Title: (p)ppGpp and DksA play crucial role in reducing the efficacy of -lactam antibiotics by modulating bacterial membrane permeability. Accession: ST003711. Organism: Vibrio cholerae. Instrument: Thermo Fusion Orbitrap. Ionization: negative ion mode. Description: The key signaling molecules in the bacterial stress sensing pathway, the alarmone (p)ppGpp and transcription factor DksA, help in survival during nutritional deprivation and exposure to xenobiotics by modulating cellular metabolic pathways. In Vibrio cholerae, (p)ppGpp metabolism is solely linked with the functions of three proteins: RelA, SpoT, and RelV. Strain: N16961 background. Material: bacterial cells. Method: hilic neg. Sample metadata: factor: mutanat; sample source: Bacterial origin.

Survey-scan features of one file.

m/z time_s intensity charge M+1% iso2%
152.0644 251 8.2e3 - - -
672.4101 251 7.2e3 - - -
324.9138 251 6.6e3 - - -
583.5112 251 6.0e3 - - -
238.8011 251 5.7e3 - - -
165.0225 251 5.6e3 - - -
384.8308 251 5.5e3 - - -
284.8954 251 5.0e3 - - -
390.0825 253 2.8e4 - - -
556.4921 253 1.7e4 - - -
485.2731 253 1.6e4 - - -
704.3574 253 1.4e4 - - -
464.5877 253 1.3e4 - - -
692.3779 253 1.1e4 - - -
486.5542 253 9.3e3 - - -
686.3867 253 7.3e3 - - -
694.3752 253 6.0e3 - - -
293.0031 253 6.0e3 - - -
670.4141 253 5.2e3 - - -
477.1728 255 5.1e4 1 22 -
187.0472 255 1.6e4 - - -
392.6526 255 1.4e4 - - -
262.7590 255 1.3e4 - - -
279.2331 255 1.2e4 - - -
614.4508 255 1.0e4 - - -
392.0796 255 9.1e3 - - -
359.1252 255 8.9e3 - - -
316.9950 255 7.9e3 - - -
113.0606 255 7.0e3 - - -
612.4539 255 7.0e3 - - -
340.7287 255 6.8e3 - - -
118.9694 255 5.9e3 - - -
274.8666 255 5.4e3 - - -
662.4770 255 5.1e3 - - -
93.0092 255 4.7e3 - - -
144.0453 256 1.0e4 - - -
282.8089 256 8.7e3 - - -
248.9734 256 8.4e3 - - -
513.1494 256 8.1e3 - - -
288.0840 256 6.9e3 - - -
367.1360 256 6.0e3 - - -
188.9717 256 5.4e3 - - -
226.9366 256 5.1e3 - - -
314.7310 258 8.3e3 - - -
223.0240 258 7.8e3 - - -
216.9079 258 5.3e3 - - -
240.7982 258 5.2e3 - - -
100.9334 258 5.0e3 - - -
450.6114 258 4.8e3 - - -
80.9166 258 4.8e3 - - -
502.6566 258 4.7e3 - - -
242.7903 260 2.0e4 - - -
240.7933 260 1.6e4 - - -
344.1830 260 6.9e3 - - -
336.0952 260 6.8e3 - - -
280.8117 260 6.5e3 - - -
178.9518 260 5.1e3 - - -
406.7653 260 4.8e3 - - -
326.1095 262 2.4e4 - - -
540.5177 262 1.4e4 - - -
256.9029 262 1.0e4 - - -
300.0857 262 9.9e3 - - -
211.0824 262 9.4e3 - - -
628.4275 262 8.5e3 - - -
216.0878 262 7.8e3 - - -
277.0153 262 7.6e3 - - -
329.9921 262 7.2e3 - - -
232.0592 262 6.2e3 - - -
285.0827 262 6.1e3 - - -
676.4043 262 6.1e3 - - -
330.8354 262 5.8e3 - - -
764.3135 262 5.3e3 - - -
102.0640 262 5.1e3 - - -
183.1026 262 5.1e3 - - -
188.0460 263 1.2e4 - - -
127.0147 263 7.3e3 - - -
72.0089 263 7.1e3 - - -
148.0484 263 6.2e3 - - -
224.0275 263 5.1e3 - - -
324.0940 263 5.1e3 - - -
78.9187 263 5.0e3 - - -
132.0301 265 1.3e4 - - -
464.0149 265 8.1e3 - - -
355.1090 265 7.8e3 - - -
159.0662 265 7.4e3 - - -
331.9893 265 6.4e3 - - -
332.8328 265 6.0e3 - - -
238.0044 267 4.2e4 - - -
351.1775 267 1.8e4 - - -
185.9939 267 1.6e4 - - -
300.0090 267 1.4e4 - - -
142.0508 267 1.4e4 - - -
203.9650 267 1.2e4 - - -
206.0170 267 1.2e4 - - -
246.0750 267 6.9e3 - - -
366.1045 267 5.1e3 - - -
201.9679 269 3.9e4 - - -
300.7491 269 8.3e3 - - -
85.0041 269 5.1e3 - - -
285.2711 269 4.8e3 - - -
158.9889 270 5.4e4 - - -
204.0199 270 3.6e4 - - -
240.0015 270 1.5e4 - - -
338.0187 270 1.1e4 - - -
173.0818 270 8.6e3 - - -
136.8630 270 7.1e3 - - -
213.1245 270 6.9e3 - - -
198.0748 270 6.6e3 - - -
403.9247 270 6.1e3 - - -
140.0352 270 5.6e3 - - -
171.0663 270 4.8e3 - - -
259.0536 270 4.8e3 - - -
354.1057 272 5.3e4 - - -
262.0489 272 2.9e4 - - -
248.0332 272 2.9e4 - - -
284.0817 272 2.5e4 - - -
217.1195 272 2.1e4 - - -
385.1619 272 1.9e4 1 21 -
156.0665 272 1.9e4 - - -
135.0297 272 1.5e4 - - -
405.9219 272 5.7e3 - - -
165.0686 272 5.3e3 - - -
356.1200 272 4.7e3 - - -
147.0450 274 5.4e4 - - -
421.1467 274 2.0e4 - - -
108.0215 274 7.3e3 - - -
617.7861 274 5.6e3 - - -
302.0069 276 1.3e4 - - -
100.0402 276 1.3e4 - - -
257.0565 276 1.1e4 - - -
447.1635 276 1.1e4 - - -
263.0887 276 8.0e3 - - -
131.0842 276 7.5e3 - - -
485.1193 276 7.5e3 - - -
378.0812 276 5.0e3 - - -
288.1566 278 4.7e4 - - -
324.1334 278 1.3e4 - - -
468.8383 278 1.1e4 - - -
470.8356 278 6.6e3 - - -
102.0276 278 6.1e3 - - -
305.0993 278 5.5e3 - - -
378.9318 278 5.1e3 - - -
577.1071 278 5.0e3 - - -
283.0690 279 2.1e4 - - -
503.1746 279 2.0e4 - - -
395.9882 279 1.2e4 - - -
133.0153 279 9.4e3 - - -
212.0905 279 9.0e3 - - -
751.9300 279 8.2e3 - - -
376.9346 279 6.9e3 - - -
542.7710 279 5.9e3 - - -
217.0369 279 5.5e3 - - -
256.1103 279 4.9e3 - - -
602.0679 281 4.2e4 1 21 41
228.0644 281 3.9e4 - - -
214.0488 281 3.4e4 - - -
466.1333 281 3.2e4 1 19 -
566.0909 281 2.6e4 1 23 -
491.0938 281 2.5e4 - - -
529.0497 281 2.0e4 - - -
811.2269 281 1.9e4 1 31 -
303.0019 281 1.5e4 - - -
394.9056 281 1.4e4 - - -
413.1792 281 1.2e4 - - -
152.9957 281 1.1e4 - - -
466.8409 281 9.5e3 - - -
327.0465 281 8.0e3 - - -
345.9948 281 6.3e3 - - -
121.0390 281 5.2e3 - - -
676.9151 281 5.1e3 - - -
304.9990 281 5.1e3 - - -
343.0204 283 3.1e4 - - -
320.9731 283 3.0e4 - - -
676.0003 283 2.4e4 1 22 72
392.9084 283 2.0e4 - - -
329.0047 283 1.7e4 - - -
451.1351 283 1.2e4 - - -
640.0236 283 1.0e4 - - -
602.9827 283 8.3e3 - - -
660.0267 283 5.9e3 - - -
452.8644 283 4.8e3 - - -
187.0248 285 1.8e4 - - -
160.0614 285 1.7e4 - - -
218.0332 285 1.1e4 - - -
282.0275 285 9.9e3 - - -
462.1480 285 9.6e3 - - -
885.1595 285 8.8e3 - - -
180.0594 285 7.7e3 - - -
749.9328 285 7.2e3 - - -
231.0277 285 6.7e3 - - -
567.1818 285 5.8e3 - - -
550.1171 285 5.7e3 - - -
713.9560 285 5.6e3 - - -
282.1389 285 5.2e3 - - -
586.0938 285 4.9e3 - - -
642.0213 285 4.8e3 - - -
628.1721 286 9.1e3 - - -
285.0920 286 7.1e3 - - -
125.0242 286 5.6e3 - - -
175.0611 286 5.4e3 - - -
464.0229 288 2.5e4 - - -
338.1094 288 2.0e4 - - -
279.0393 288 1.7e4 - - -
319.0584 288 1.2e4 - - -
363.1200 288 1.1e4 - - -
280.8275 288 8.4e3 - - -
283.3501 288 8.2e3 - - -
403.3068 288 7.2e3 - - -
383.0362 288 5.9e3 - - -
735.0232 288 5.4e3 - - -
150.0420 290 5.5e4 - - -
73.0293 290 4.6e4 - - -
713.0416 290 2.1e4 1 23 95
450.0073 290 1.7e4 - - -
687.0936 290 1.5e4 - - -
133.0153 290 1.1e4 - - -
433.9442 290 9.1e3 - - -
587.1583 290 9.0e3 - - -
400.1111 290 8.9e3 - - -
958.1773 290 7.2e3 - - -
735.0418 290 6.9e3 - - -
659.1115 290 6.3e3 - - -
790.9690 290 5.1e3 - - -
675.0855 292 5.2e4 1 24 68
639.1090 292 4.9e4 1 21 45
677.0646 292 3.8e4 1 16 52
364.0877 292 3.2e4 1 14 -
328.0900 292 2.6e4 1 13 -
749.0183 292 2.4e4 1 26 -
625.1975 292 2.1e4 1 32 -
611.1817 292 2.0e4 - - -
701.1091 292 1.2e4 - - -
750.9970 292 1.2e4 - - -
342.0402 292 1.0e4 - - -
478.0386 292 1.0e4 - - -
788.9715 292 1.0e4 - - -
537.9555 292 9.5e3 - - -
623.1353 292 8.7e3 - - -
448.0490 292 8.4e3 - - -
900.8787 292 8.0e3 - - -
424.0047 292 6.6e3 - - -
826.9458 292 6.6e3 - - -
848.2679 292 6.4e3 - - -
547.9845 292 6.3e3 - - -
342.1057 292 5.2e3 - - -
771.0004 292 5.0e3 - - -
429.9497 293 4.3e4 1 12 76
340.0431 293 3.3e4 - - -
439.9785 293 3.1e4 - - -
187.0724 293 3.0e4 - - -
751.0154 293 2.7e4 - - -
345.0802 293 2.5e4 - - -
350.0720 293 2.5e4 - - -
453.9941 293 1.7e4 - - -
507.8768 293 1.5e4 - - -
441.9758 293 1.4e4 - - -
661.0910 293 1.1e4 - - -
451.9496 293 1.1e4 - - -
824.9490 293 1.1e4 - - -
415.9729 293 1.0e4 - - -
158.8466 293 1.0e4 - - -
786.9744 293 9.6e3 - - -
898.8809 293 9.5e3 - - -
282.1434 293 9.3e3 - - -
581.8094 293 8.9e3 - - -
455.9915 293 8.9e3 - - -
752.9948 293 8.8e3 - - -
282.0242 293 8.4e3 - - -
543.8536 293 8.4e3 - - -
527.9267 293 7.6e3 - - -
822.9501 293 7.6e3 - - -
679.0802 293 6.8e3 - - -
438.0203 293 6.4e3 - - -
270.0847 293 6.4e3 - - -
147.0298 293 5.9e3 - - -
733.0444 293 5.8e3 - - -
697.0671 293 5.5e3 - - -
271.0686 293 5.4e3 - - -
521.9815 293 5.1e3 - - -
661.1083 293 4.7e3 - - -
465.9263 295 4.8e4 1 12 99
164.8360 295 4.6e4 - - -
503.8823 295 3.1e4 - - -
505.8794 295 3.0e4 - - -
469.9207 295 2.0e4 - - -
413.9758 295 1.6e4 - - -
230.0671 295 1.2e4 - - -
487.9084 295 1.1e4 - - -
691.7188 295 9.5e3 - - -
529.9242 295 7.3e3 - - -
513.9111 295 6.8e3 - - -
412.0911 295 6.7e3 - - -
561.8409 295 5.4e3 - - -
414.0881 295 5.2e3 - - -
257.8193 297 3.1e4 - - -
216.0514 297 1.8e4 - - -
579.8121 297 1.7e4 - - -
541.8563 297 1.7e4 - - -
577.8150 297 1.4e4 - - -
489.9055 297 1.4e4 - - -
617.7862 297 1.3e4 - - -
615.7891 297 1.2e4 - - -
539.8591 297 1.0e4 - - -
449.9525 297 9.7e3 - - -
689.7218 297 9.6e3 - - -
563.8379 297 8.5e3 - - -
653.7450 297 7.5e3 - - -
274.0935 297 7.4e3 - - -
525.8822 297 6.8e3 - - -
118.0409 297 6.2e3 - - -
565.8357 297 6.1e3 - - -
376.0199 297 6.0e3 - - -
673.7476 297 5.8e3 - - -
599.8153 297 5.5e3 - - -
259.8164 299 9.8e3 - - -
419.0130 299 4.8e3 - - -
101.0606 301 5.0e4 - - -
201.1245 301 1.5e4 - - -
175.0723 301 8.4e3 - - -
137.9178 301 7.9e3 - - -
261.8926 301 7.5e3 - - -
320.7175 301 6.5e3 - - -
266.7961 301 6.2e3 - - -
198.0748 301 5.5e3 - - -
408.9467 301 5.1e3 - - -
92.9278 302 5.5e4 - - -
344.1829 302 5.2e4 1 18 -
258.7643 302 4.7e4 - - -
153.8685 302 3.9e4 - - -
332.6970 302 3.8e4 - - -
256.7672 302 3.4e4 - - -
334.6942 302 3.2e4 - - -
260.7615 302 2.5e4 - - -
316.7231 302 2.5e4 - - -
155.8655 302 2.4e4 - - -
184.8314 302 2.2e4 - - -
112.8959 302 2.1e4 - - -
135.9208 302 2.0e4 - - -
406.6296 302 1.7e4 - - -
336.6916 302 1.5e4 - - -
318.7202 302 1.5e4 - - -
480.5622 302 9.1e3 - - -
160.8436 302 8.5e3 - - -
466.5853 302 8.0e3 - - -
556.4922 302 7.5e3 - - -
253.0931 302 6.9e3 - - -
244.7876 302 6.5e3 - - -
404.6325 302 6.4e3 - - -
464.5881 302 6.2e3 - - -
162.8421 302 6.2e3 - - -
154.0369 302 5.9e3 - - -
468.5827 302 5.7e3 - - -
415.2202 302 5.2e3 - - -
213.1497 302 4.9e3 - - -
706.3550 302 4.8e3 - - -
686.1420 304 2.2e4 1 23 -
369.1339 304 2.2e4 - - -
119.9468 304 1.5e4 - - -
408.6268 304 1.1e4 - - -
240.7933 304 1.1e4 - - -
516.2678 304 7.1e3 - - -
95.0249 304 6.0e3 - - -
523.7088 304 4.9e3 - - -
302.8668 304 4.7e3 - - -
141.0556 306 5.2e4 - - -
97.0657 306 3.9e4 - - -
149.0469 306 1.9e4 - - -
719.4877 306 1.8e4 - - -
223.0015 306 1.8e4 - - -
296.9341 306 1.4e4 - - -
482.5595 306 1.1e4 - - -
745.5040 306 9.6e3 - - -
140.9860 306 9.3e3 - - -
298.7569 306 7.6e3 - - -
484.5568 306 7.5e3 - - -
370.8669 306 7.2e3 - - -
208.9347 306 6.6e3 - - -
262.7590 306 6.5e3 - - -
372.8641 306 6.2e3 - - -
154.8686 306 5.7e3 - - -
151.0399 306 5.5e3 - - -
540.5185 306 5.3e3 - - -
298.9316 306 4.8e3 - - -
127.0399 306 4.8e3 - - -
276.8249 306 4.7e3 - - -
232.9755 308 2.3e4 - - -
242.7903 308 1.5e4 - - -
204.0336 308 1.4e4 - - -
106.0409 308 1.2e4 - - -
187.0098 308 1.0e4 - - -
130.9574 308 8.4e3 - - -
403.3068 308 8.0e3 - - -
226.9367 308 6.8e3 - - -
117.9285 308 6.0e3 - - -
173.0041 308 5.6e3 - - -
166.8331 308 5.4e3 - - -
291.0276 308 4.8e3 - - -
145.0505 310 4.4e4 - - -
94.9249 310 3.7e4 - - -
330.6999 310 2.2e4 - - -
